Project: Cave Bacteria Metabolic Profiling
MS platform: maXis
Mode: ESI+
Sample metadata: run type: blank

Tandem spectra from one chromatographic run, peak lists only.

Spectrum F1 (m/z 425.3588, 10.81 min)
83.084;5 | 105.039;6 | 117.959;5 | 148.979;5 | 158.996;8 | 167.038;7 | 170.991;5 | 172.993;5 | 174.987;13 | 175.006;11 | 177.008;7 | 178.123;6 | 189.003;10 | 200.993;5 | 207.057;5 | 240.946;5 | 341.209;6 | 343.188;5 | 359.210;5 | 378.222;5 | 423.244;5 | 425.359;100

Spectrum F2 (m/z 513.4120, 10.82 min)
104.972;4 | 137.006;4 | 148.116;4 | 182.995;4 | 226.079;4 | 227.103;6 | 229.232;6 | 247.235;4 | 256.265;10 | 283.263;15 | 287.172;12 | 299.196;5 | 334.802;5 | 336.798;4 | 343.237;5 | 363.791;4 | 444.814;4 | 465.400;4 | 469.374;12 | 470.435;4 | 477.328;5 | 513.412;100

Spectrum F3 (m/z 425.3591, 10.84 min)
102.132;7 | 133.002;6 | 134.010;7 | 144.983;6 | 149.012;6 | 155.015;5 | 158.997;7 | 165.027;5 | 167.037;7 | 169.011;6 | 169.031;8 | 170.997;14 | 174.990;7 | 176.988;5 | 184.988;6 | 189.003;8 | 191.001;7 | 215.060;5 | 218.843;6 | 284.246;6 | 359.204;8 | 425.359;100

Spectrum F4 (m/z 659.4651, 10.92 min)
80.952;3 | 108.086;3 | 133.103;4 | 142.170;4 | 213.088;3 | 291.226;3 | 307.146;3 | 309.202;3 | 321.227;3 | 327.221;6 | 339.306;3 | 371.150;3 | 373.229;3 | 383.151;3 | 439.210;4 | 447.349;3 | 491.268;3 | 495.259;14 | 551.325;4 | 607.385;7 | 657.574;3 | 659.464;100

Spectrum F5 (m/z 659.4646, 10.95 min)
134.090;4 | 186.016;4 | 217.953;5 | 251.044;4 | 269.072;4 | 293.217;4 | 310.129;4 | 336.201;3 | 342.202;3 | 349.094;4 | 354.167;4 | 361.317;4 | 383.128;5 | 391.240;4 | 439.201;8 | 491.272;4 | 495.263;15 | 551.327;12 | 607.381;12 | 643.552;4 | 657.496;5 | 659.465;100

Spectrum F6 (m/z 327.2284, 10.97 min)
83.086;5 | 115.962;4 | 123.120;4 | 204.862;6 | 212.877;5 | 215.887;13 | 216.888;6 | 220.871;5 | 230.890;6 | 233.000;5 | 233.900;9 | 235.902;8 | 238.883;6 | 243.883;5 | 247.032;4 | 247.885;7 | 247.910;4 | 256.260;6 | 257.085;4 | 261.900;8 | 325.216;16 | 327.230;100

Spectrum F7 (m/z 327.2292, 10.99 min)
115.965;5 | 118.968;6 | 145.048;5 | 165.115;5 | 168.989;4 | 177.005;4 | 186.224;4 | 192.874;7 | 202.863;6 | 210.886;10 | 215.890;21 | 217.885;7 | 220.870;13 | 222.871;4 | 227.157;6 | 233.901;13 | 235.894;8 | 239.892;4 | 243.886;12 | 279.906;5 | 325.212;21 | 327.228;100

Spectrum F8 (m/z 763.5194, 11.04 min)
101.071;100 | 102.075;6 | 102.131;10 | 103.133;8 | 125.137;8 | 175.035;9 | 283.272;7 | 359.216;9 | 363.986;9 | 377.260;7 | 401.096;7 | 444.143;8 | 465.237;7 | 510.406;7 | 560.293;7 | 698.608;7 | 701.533;7 | 759.557;8 | 760.849;7 | 761.183;7 | 761.515;8 | 763.516;30

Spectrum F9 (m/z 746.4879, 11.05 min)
159.127;16 | 269.157;17 | 269.946;14 | 385.184;16 | 445.267;13 | 471.307;14 | 495.267;77 | 496.271;47 | 548.941;14 | 551.331;100 | 552.330;55 | 565.216;14 | 607.391;88 | 607.492;15 | 608.393;37 | 609.385;17 | 663.452;92 | 664.454;68 | 665.462;18 | 685.430;27 | 709.395;23 | 744.487;13

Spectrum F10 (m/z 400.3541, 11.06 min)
115.966;14 | 116.980;18 | 117.959;25 | 133.996;11 | 151.987;15 | 162.967;11 | 169.031;10 | 172.129;11 | 184.984;11 | 210.035;11 | 248.067;11 | 250.071;15 | 256.057;15 | 271.114;11 | 285.108;11 | 287.890;11 | 299.203;11 | 334.178;11 | 345.659;11 | 393.973;13 | 398.217;11 | 400.357;100

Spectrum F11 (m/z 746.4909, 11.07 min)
84.048;10 | 87.057;8 | 90.978;9 | 121.062;7 | 147.121;7 | 273.176;7 | 383.144;9 | 439.204;15 | 440.203;7 | 495.265;75 | 496.265;20 | 551.329;100 | 552.337;10 | 607.394;61 | 608.390;24 | 609.396;12 | 663.451;31 | 664.451;23 | 665.469;13 | 685.432;11 | 709.380;16 | 744.548;7

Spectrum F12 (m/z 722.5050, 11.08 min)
267.161;4 | 270.139;4 | 282.820;5 | 315.190;3 | 345.116;3 | 383.735;4 | 427.126;3 | 495.264;14 | 496.263;6 | 535.398;3 | 551.329;8 | 552.332;5 | 607.385;11 | 608.389;4 | 652.488;3 | 663.457;14 | 664.460;3 | 681.974;4 | 685.434;100 | 686.436;7 | 703.458;4 | 719.540;5

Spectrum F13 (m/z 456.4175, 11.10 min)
72.948;5 | 116.049;4 | 119.084;4 | 142.989;5 | 161.132;5 | 184.881;5 | 189.997;4 | 217.053;5 | 242.111;5 | 247.072;5 | 301.144;5 | 321.135;5 | 323.223;4 | 327.295;5 | 371.215;6 | 377.129;4 | 397.247;4 | 408.305;5 | 454.076;5 | 454.334;5 | 454.408;5 | 456.420;100

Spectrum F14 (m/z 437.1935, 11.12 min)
130.161;16 | 150.029;15 | 171.997;12 | 174.991;25 | 177.005;14 | 181.160;13 | 185.019;13 | 189.010;15 | 231.047;13 | 294.112;12 | 298.142;12 | 313.165;15 | 325.256;16 | 327.169;13 | 329.168;13 | 331.175;13 | 377.106;13 | 389.273;12 | 393.331;13 | 435.211;13 | 435.246;19 | 437.191;100

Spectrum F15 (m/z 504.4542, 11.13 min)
95.088;19 | 124.085;13 | 133.975;12 | 140.067;12 | 159.042;14 | 215.177;11 | 224.140;21 | 225.106;12 | 226.908;11 | 306.216;12 | 308.234;18 | 323.261;21 | 334.250;13 | 336.267;41 | 345.223;12 | 349.168;11 | 354.032;14 | 437.198;12 | 446.375;11 | 447.392;14 | 448.397;16 | 504.457;100

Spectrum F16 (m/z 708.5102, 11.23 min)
115.081;6 | 219.172;9 | 245.095;7 | 437.190;7 | 439.202;23 | 440.208;8 | 440.298;7 | 474.161;7 | 495.267;87 | 496.266;23 | 497.276;11 | 551.329;100 | 552.332;31 | 607.391;94 | 608.392;65 | 609.395;20 | 663.453;83 | 664.455;45 | 665.460;10 | 670.448;6 | 706.476;7 | 708.503;10

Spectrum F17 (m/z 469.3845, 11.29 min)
142.999;5 | 170.995;5 | 171.053;4 | 181.055;4 | 198.998;4 | 199.025;4 | 225.079;4 | 226.896;4 | 237.093;4 | 246.189;4 | 261.088;4 | 271.146;4 | 277.209;4 | 301.173;6 | 301.215;4 | 328.220;4 | 356.231;4 | 363.198;4 | 397.259;5 | 467.371;11 | 467.539;11 | 469.387;100

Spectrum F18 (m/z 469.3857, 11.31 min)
143.058;4 | 201.014;4 | 207.081;3 | 215.049;4 | 217.041;4 | 233.042;4 | 242.126;5 | 252.242;4 | 267.090;4 | 284.126;4 | 287.830;4 | 299.076;4 | 303.164;4 | 337.170;4 | 341.177;4 | 359.190;4 | 367.156;4 | 427.274;4 | 466.535;13 | 467.321;6 | 467.538;4 | 469.384;100

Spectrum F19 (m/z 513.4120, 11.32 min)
88.078;7 | 93.068;5 | 113.134;5 | 120.077;5 | 140.078;5 | 234.100;5 | 256.266;8 | 257.267;5 | 283.259;20 | 299.200;5 | 311.284;5 | 349.250;4 | 350.998;6 | 365.193;5 | 381.793;4 | 413.794;5 | 414.984;5 | 443.097;5 | 449.825;6 | 476.421;5 | 511.210;5 | 513.413;100

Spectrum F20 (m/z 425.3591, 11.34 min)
90.949;5 | 101.074;6 | 115.962;11 | 120.979;6 | 145.998;6 | 153.024;8 | 155.986;7 | 156.984;6 | 175.000;5 | 182.054;6 | 185.007;13 | 185.037;6 | 186.977;6 | 189.014;6 | 191.002;8 | 201.022;10 | 269.111;6 | 285.044;6 | 337.183;6 | 341.197;10 | 357.201;7 | 425.359;100

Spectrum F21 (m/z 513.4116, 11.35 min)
107.968;6 | 178.991;5 | 227.151;5 | 255.152;4 | 256.267;16 | 264.071;4 | 265.190;4 | 281.055;4 | 283.258;5 | 286.260;4 | 291.799;5 | 301.201;5 | 307.098;4 | 318.786;7 | 343.222;5 | 373.234;5 | 381.791;4 | 455.187;4 | 460.542;4 | 491.300;4 | 511.327;4 | 513.412;100

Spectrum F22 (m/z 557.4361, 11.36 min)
175.085;5 | 187.115;6 | 220.986;5 | 233.078;7 | 255.059;4 | 259.130;5 | 275.158;6 | 281.108;5 | 314.217;4 | 323.155;6 | 388.148;5 | 389.187;4 | 417.072;4 | 421.125;4 | 424.272;5 | 499.352;5 | 513.311;4 | 518.331;4 | 551.086;5 | 554.366;6 | 555.484;5 | 557.435;100

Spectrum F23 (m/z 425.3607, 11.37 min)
109.099;9 | 116.972;10 | 120.987;9 | 126.968;9 | 141.023;12 | 147.124;9 | 152.994;9 | 153.028;9 | 159.001;11 | 167.039;9 | 170.998;14 | 172.988;17 | 175.005;13 | 199.025;9 | 216.137;12 | 255.063;9 | 259.101;9 | 265.141;9 | 354.680;10 | 356.197;10 | 423.272;18 | 425.359;100

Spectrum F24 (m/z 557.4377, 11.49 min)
176.054;6 | 193.922;5 | 219.057;7 | 233.176;7 | 295.167;5 | 303.015;7 | 326.221;5 | 328.249;6 | 375.174;5 | 388.309;6 | 389.194;5 | 393.232;5 | 419.246;6 | 419.336;6 | 458.747;7 | 474.297;7 | 514.477;6 | 545.885;6 | 548.904;8 | 555.279;5 | 555.504;6 | 557.439;100

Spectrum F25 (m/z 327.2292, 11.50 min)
115.964;14 | 143.087;9 | 159.122;8 | 162.987;7 | 194.876;8 | 207.081;8 | 210.883;12 | 215.888;22 | 217.883;9 | 218.886;9 | 220.865;21 | 227.031;8 | 232.859;12 | 233.901;13 | 234.901;11 | 235.898;13 | 238.879;11 | 253.905;10 | 256.885;8 | 258.888;10 | 325.217;27 | 327.229;100

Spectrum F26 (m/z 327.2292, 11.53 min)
115.963;9 | 118.968;5 | 150.131;6 | 158.962;8 | 176.862;8 | 192.872;7 | 199.033;5 | 202.870;16 | 210.889;12 | 215.889;14 | 219.879;5 | 220.870;7 | 233.904;10 | 235.894;15 | 238.876;11 | 243.883;10 | 251.909;5 | 253.908;5 | 255.898;6 | 261.898;7 | 325.213;20 | 327.228;100

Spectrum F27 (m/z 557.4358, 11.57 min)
90.974;4 | 225.145;5 | 255.240;5 | 259.133;6 | 301.142;5 | 303.125;5 | 304.997;5 | 315.191;6 | 327.227;6 | 331.169;5 | 335.167;5 | 339.197;5 | 345.316;5 | 353.258;4 | 373.240;6 | 387.048;5 | 390.285;5 | 403.280;5 | 407.157;5 | 409.040;5 | 509.256;6 | 557.437;100

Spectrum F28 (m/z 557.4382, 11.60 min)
171.125;12 | 184.881;8 | 233.079;7 | 255.059;8 | 271.143;10 | 299.111;7 | 301.215;7 | 306.106;8 | 313.301;7 | 323.037;8 | 327.126;7 | 327.224;9 | 330.247;12 | 345.153;9 | 389.190;8 | 417.226;8 | 421.341;8 | 445.292;8 | 513.346;7 | 554.343;7 | 555.520;9 | 557.438;100

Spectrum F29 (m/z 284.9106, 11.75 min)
115.964;36 | 117.958;32 | 126.969;44 | 174.862;30 | 185.880;24 | 187.872;30 | 192.874;71 | 194.872;38 | 202.868;48 | 203.889;33 | 204.865;30 | 210.886;56 | 212.878;22 | 215.889;65 | 216.885;24 | 220.868;50 | 228.894;100 | 230.881;31 | 231.895;24 | 233.900;56 | 238.880;60 | 283.202;45

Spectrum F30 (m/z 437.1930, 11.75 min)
121.101;12 | 132.991;11 | 143.004;12 | 176.984;12 | 181.047;12 | 214.258;19 | 225.056;13 | 225.091;13 | 241.073;11 | 261.140;15 | 269.140;11 | 270.320;17 | 301.149;14 | 313.097;11 | 313.162;20 | 331.168;12 | 345.076;14 | 369.228;12 | 389.151;12 | 389.324;12 | 434.238;11 | 437.192;100

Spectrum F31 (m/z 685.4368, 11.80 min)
162.014;8 | 193.197;8 | 207.204;8 | 294.935;7 | 301.184;7 | 343.212;8 | 344.223;7 | 417.421;9 | 445.304;8 | 491.159;7 | 505.336;10 | 539.841;7 | 614.534;7 | 619.101;7 | 639.520;8 | 642.282;7 | 676.033;8 | 682.587;10 | 683.389;14 | 683.574;12 | 683.704;8 | 685.432;100

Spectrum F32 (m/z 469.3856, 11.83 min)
109.004;4 | 110.110;7 | 155.039;4 | 157.018;5 | 170.988;4 | 172.992;5 | 183.002;6 | 186.016;5 | 199.001;5 | 200.026;4 | 251.141;4 | 255.091;7 | 284.176;6 | 287.172;4 | 341.166;4 | 357.207;5 | 364.206;5 | 367.157;5 | 428.265;4 | 466.534;8 | 467.531;4 | 469.385;100

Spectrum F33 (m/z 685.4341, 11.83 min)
158.964;7 | 169.196;9 | 183.064;8 | 207.222;8 | 256.054;8 | 295.116;8 | 295.170;8 | 310.083;7 | 335.200;7 | 355.039;8 | 355.175;8 | 361.147;8 | 401.294;8 | 402.334;8 | 428.903;7 | 439.114;7 | 525.000;9 | 533.244;8 | 557.440;8 | 574.116;10 | 683.560;11 | 685.431;100

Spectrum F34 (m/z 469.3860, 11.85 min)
165.108;4 | 174.987;4 | 190.011;4 | 194.961;4 | 211.078;6 | 221.080;5 | 231.050;4 | 243.086;4 | 289.136;4 | 301.210;4 | 312.303;4 | 318.793;4 | 332.255;4 | 337.026;4 | 341.177;4 | 376.080;4 | 377.206;4 | 388.846;4 | 401.131;4 | 431.219;4 | 467.536;4 | 469.387;100

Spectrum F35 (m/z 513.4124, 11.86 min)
90.980;7 | 158.962;5 | 181.955;4 | 207.044;5 | 215.066;6 | 267.126;4 | 283.263;8 | 287.173;5 | 311.301;5 | 313.178;4 | 343.226;7 | 345.116;4 | 345.199;4 | 359.114;4 | 399.179;5 | 425.233;4 | 464.517;5 | 470.254;5 | 481.825;4 | 510.338;5 | 510.603;4 | 513.411;100

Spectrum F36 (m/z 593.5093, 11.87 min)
99.918;10 | 123.113;9 | 143.825;9 | 179.177;9 | 190.041;11 | 206.198;9 | 212.103;10 | 283.278;11 | 309.132;15 | 311.291;11 | 313.210;11 | 317.241;10 | 322.309;11 | 323.209;10 | 355.189;9 | 358.365;11 | 479.346;9 | 591.177;16 | 591.303;10 | 591.434;11 | 591.499;13 | 593.510;100

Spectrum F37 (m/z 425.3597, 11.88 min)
116.971;8 | 117.075;9 | 118.968;9 | 156.986;9 | 167.037;8 | 169.017;11 | 174.011;8 | 174.989;13 | 185.011;13 | 186.989;8 | 189.007;15 | 193.051;8 | 199.026;8 | 201.030;8 | 203.028;7 | 259.139;9 | 339.175;8 | 342.202;8 | 356.186;12 | 357.290;8 | 359.209;8 | 425.358;100

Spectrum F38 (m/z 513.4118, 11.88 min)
146.994;5 | 165.072;4 | 185.136;5 | 215.067;4 | 235.123;4 | 255.082;4 | 256.261;8 | 263.161;4 | 283.263;8 | 311.089;4 | 311.303;4 | 316.190;4 | 319.794;4 | 325.152;4 | 334.825;4 | 335.222;4 | 343.223;4 | 353.307;4 | 399.243;5 | 445.078;6 | 451.323;4 | 513.412;100

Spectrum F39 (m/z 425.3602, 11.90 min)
100.965;7 | 106.965;7 | 121.099;6 | 139.994;7 | 144.009;6 | 148.972;7 | 156.095;7 | 160.994;7 | 170.992;13 | 173.002;6 | 173.028;7 | 173.079;6 | 174.998;7 | 181.051;13 | 182.976;6 | 186.895;7 | 189.005;9 | 193.015;7 | 285.256;6 | 337.180;11 | 377.234;6 | 425.358;100

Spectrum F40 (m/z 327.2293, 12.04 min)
115.965;6 | 116.971;7 | 117.959;6 | 126.964;6 | 178.149;7 | 184.976;5 | 192.872;6 | 202.881;5 | 210.883;5 | 215.890;11 | 217.885;9 | 222.869;5 | 228.895;8 | 238.883;7 | 240.873;10 | 243.886;14 | 251.917;5 | 256.888;5 | 258.890;7 | 261.893;13 | 325.215;16 | 327.229;100

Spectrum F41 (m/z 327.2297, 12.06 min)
115.962;8 | 116.968;8 | 194.868;7 | 210.882;18 | 211.120;7 | 215.890;11 | 216.890;8 | 217.885;8 | 220.869;9 | 222.860;9 | 229.898;9 | 230.905;7 | 233.898;15 | 235.895;9 | 238.879;13 | 240.869;8 | 243.884;13 | 256.887;8 | 261.895;10 | 263.888;8 | 325.213;11 | 327.231;100

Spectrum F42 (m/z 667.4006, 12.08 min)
132.105;13 | 171.014;10 | 260.228;10 | 274.950;10 | 286.116;9 | 293.203;9 | 311.292;17 | 339.157;11 | 340.175;9 | 343.221;8 | 346.129;10 | 361.283;9 | 365.121;10 | 368.189;11 | 437.199;19 | 473.164;9 | 621.453;10 | 663.973;9 | 664.580;12 | 665.532;9 | 665.603;10 | 667.402;100

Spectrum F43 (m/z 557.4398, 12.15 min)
123.115;7 | 128.081;6 | 184.884;7 | 225.110;5 | 275.065;6 | 277.050;6 | 279.139;6 | 319.787;6 | 327.222;15 | 342.128;8 | 343.228;7 | 344.220;6 | 371.212;6 | 373.246;6 | 423.253;7 | 437.217;6 | 441.805;7 | 454.411;7 | 488.172;6 | 488.256;6 | 555.462;6 | 557.435;100

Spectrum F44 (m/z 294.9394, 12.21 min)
91.056;13 | 115.876;9 | 115.964;55 | 117.959;100 | 118.962;11 | 119.086;12 | 119.960;9 | 125.062;10 | 133.975;20 | 140.013;11 | 146.077;11 | 148.112;9 | 160.976;11 | 175.106;9 | 186.032;10 | 211.943;19 | 213.939;10 | 229.955;11 | 233.182;11 | 249.963;11 | 278.137;11 | 293.132;9

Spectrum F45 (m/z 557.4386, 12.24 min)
137.997;7 | 155.034;8 | 185.041;9 | 223.015;9 | 226.220;10 | 233.073;8 | 237.013;7 | 252.157;7 | 283.084;7 | 301.149;9 | 305.084;8 | 327.227;7 | 339.713;7 | 373.229;13 | 384.359;10 | 389.218;8 | 405.307;8 | 453.221;7 | 491.049;9 | 505.411;7 | 519.363;8 | 557.438;100

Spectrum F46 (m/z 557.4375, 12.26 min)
145.103;10 | 172.990;6 | 182.028;7 | 184.892;8 | 193.010;7 | 251.041;11 | 270.035;9 | 277.146;8 | 311.159;7 | 328.224;7 | 335.237;6 | 364.138;7 | 371.216;8 | 389.199;7 | 408.233;8 | 410.248;8 | 421.260;9 | 466.250;6 | 495.137;7 | 511.313;9 | 512.388;7 | 557.435;100

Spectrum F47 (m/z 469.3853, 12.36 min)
93.070;4 | 152.999;4 | 175.114;4 | 208.173;4 | 213.086;4 | 239.068;5 | 241.048;4 | 255.057;4 | 302.223;4 | 307.063;4 | 309.149;4 | 325.138;4 | 328.231;4 | 336.169;4 | 356.265;4 | 357.198;7 | 361.203;5 | 421.174;4 | 453.357;4 | 466.528;9 | 467.540;11 | 469.387;100

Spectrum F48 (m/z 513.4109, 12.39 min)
132.990;5 | 137.137;5 | 167.994;5 | 207.144;5 | 235.101;6 | 237.117;5 | 245.080;5 | 256.264;7 | 283.259;4 | 290.226;5 | 328.227;7 | 342.228;5 | 361.087;4 | 363.801;6 | 374.240;5 | 381.291;5 | 395.131;6 | 439.806;5 | 469.341;5 | 486.356;5 | 494.429;5 | 513.412;100

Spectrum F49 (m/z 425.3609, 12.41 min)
128.980;6 | 157.015;6 | 159.004;6 | 170.997;8 | 172.961;6 | 173.020;6 | 175.002;9 | 183.072;7 | 184.991;6 | 187.011;6 | 199.068;7 | 253.143;6 | 267.093;6 | 269.113;6 | 288.159;7 | 335.173;6 | 343.200;9 | 343.229;7 | 358.207;6 | 359.216;6 | 423.331;7 | 425.359;100

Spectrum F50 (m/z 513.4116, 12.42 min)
137.132;4 | 176.030;6 | 221.010;4 | 231.138;6 | 233.073;5 | 256.262;15 | 283.264;5 | 284.272;5 | 285.810;5 | 302.151;5 | 309.101;4 | 311.341;8 | 312.303;7 | 327.233;4 | 328.231;5 | 336.800;5 | 343.224;6 | 375.217;5 | 399.124;5 | 458.148;5 | 511.243;5 | 513.412;100

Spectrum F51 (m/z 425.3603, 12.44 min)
90.976;8 | 103.959;7 | 115.965;13 | 116.974;9 | 158.994;12 | 160.011;7 | 160.995;8 | 167.034;10 | 168.979;7 | 170.995;9 | 173.011;7 | 174.013;7 | 177.021;7 | 184.986;6 | 189.009;11 | 199.007;7 | 213.040;8 | 227.061;7 | 247.091;9 | 248.245;7 | 361.208;7 | 425.359;100

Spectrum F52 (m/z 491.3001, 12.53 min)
117.963;17 | 147.114;12 | 150.970;16 | 158.962;10 | 185.978;10 | 203.037;12 | 243.021;10 | 318.800;10 | 321.132;11 | 330.168;11 | 361.321;10 | 364.036;11 | 371.292;11 | 373.229;10 | 406.324;11 | 415.280;12 | 443.419;10 | 451.201;10 | 488.357;23 | 489.364;11 | 489.404;20 | 491.299;100

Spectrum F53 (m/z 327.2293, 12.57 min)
125.130;5 | 134.985;5 | 185.877;5 | 192.876;6 | 194.873;6 | 195.117;5 | 202.864;6 | 215.890;15 | 216.895;5 | 220.870;19 | 228.897;7 | 230.878;7 | 232.859;5 | 233.902;15 | 238.878;7 | 240.878;7 | 243.883;11 | 244.085;5 | 258.887;5 | 269.924;5 | 325.215;19 | 327.230;100

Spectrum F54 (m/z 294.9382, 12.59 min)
115.965;100 | 117.960;67 | 119.088;12 | 119.954;26 | 120.960;11 | 125.959;14 | 132.979;10 | 133.972;18 | 134.975;10 | 135.967;12 | 138.107;13 | 160.077;13 | 169.103;11 | 211.948;13 | 212.955;12 | 213.944;11 | 229.959;21 | 251.145;10 | 251.182;14 | 253.155;10 | 254.152;13 | 293.302;13

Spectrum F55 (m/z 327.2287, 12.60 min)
128.962;7 | 135.966;7 | 192.872;7 | 210.880;8 | 212.877;6 | 215.890;12 | 217.883;15 | 220.872;6 | 222.867;6 | 228.891;5 | 230.892;6 | 232.867;7 | 233.900;12 | 235.894;11 | 236.900;5 | 238.881;6 | 243.886;6 | 245.879;8 | 261.893;8 | 325.213;16 | 325.274;8 | 327.229;100

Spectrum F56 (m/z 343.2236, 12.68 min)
84.045;21 | 97.029;17 | 106.920;18 | 125.042;15 | 127.889;14 | 130.159;13 | 151.073;15 | 160.996;14 | 187.077;16 | 191.098;14 | 205.152;18 | 210.182;17 | 247.216;16 | 259.190;16 | 296.131;12 | 299.159;13 | 300.322;17 | 301.156;16 | 341.124;12 | 341.207;23 | 341.270;14 | 343.225;100

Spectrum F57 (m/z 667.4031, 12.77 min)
147.916;16 | 154.967;12 | 160.966;12 | 202.796;12 | 235.135;10 | 259.091;10 | 295.160;11 | 323.127;13 | 327.226;19 | 329.236;13 | 337.197;21 | 343.254;10 | 355.282;19 | 357.207;13 | 371.216;11 | 393.173;10 | 429.203;13 | 597.492;12 | 664.593;12 | 665.419;10 | 665.549;26 | 667.402;100

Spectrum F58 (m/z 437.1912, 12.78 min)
116.976;9 | 140.031;7 | 173.058;10 | 174.982;7 | 191.048;7 | 207.966;6 | 229.093;6 | 255.057;12 | 271.163;8 | 295.126;6 | 298.345;6 | 301.203;6 | 303.117;6 | 309.191;6 | 321.171;6 | 325.212;10 | 331.180;6 | 343.210;6 | 350.185;9 | 421.210;6 | 435.238;6 | 437.192;100

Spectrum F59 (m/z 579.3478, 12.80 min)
142.021;10 | 165.123;10 | 186.900;9 | 240.974;8 | 255.055;11 | 269.114;9 | 270.149;7 | 279.082;7 | 313.280;8 | 316.193;10 | 327.228;12 | 328.225;11 | 343.118;12 | 343.216;18 | 359.171;9 | 371.216;13 | 373.245;9 | 374.243;8 | 391.205;8 | 488.410;11 | 564.521;8 | 579.348;100

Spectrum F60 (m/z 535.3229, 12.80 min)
157.011;11 | 163.159;14 | 201.866;12 | 215.124;11 | 230.277;10 | 235.013;15 | 255.066;11 | 280.881;10 | 282.279;20 | 301.211;10 | 309.821;12 | 329.232;18 | 334.801;11 | 356.967;12 | 381.795;19 | 401.250;11 | 408.786;12 | 431.104;12 | 453.786;11 | 489.807;11 | 533.304;10 | 535.323;100
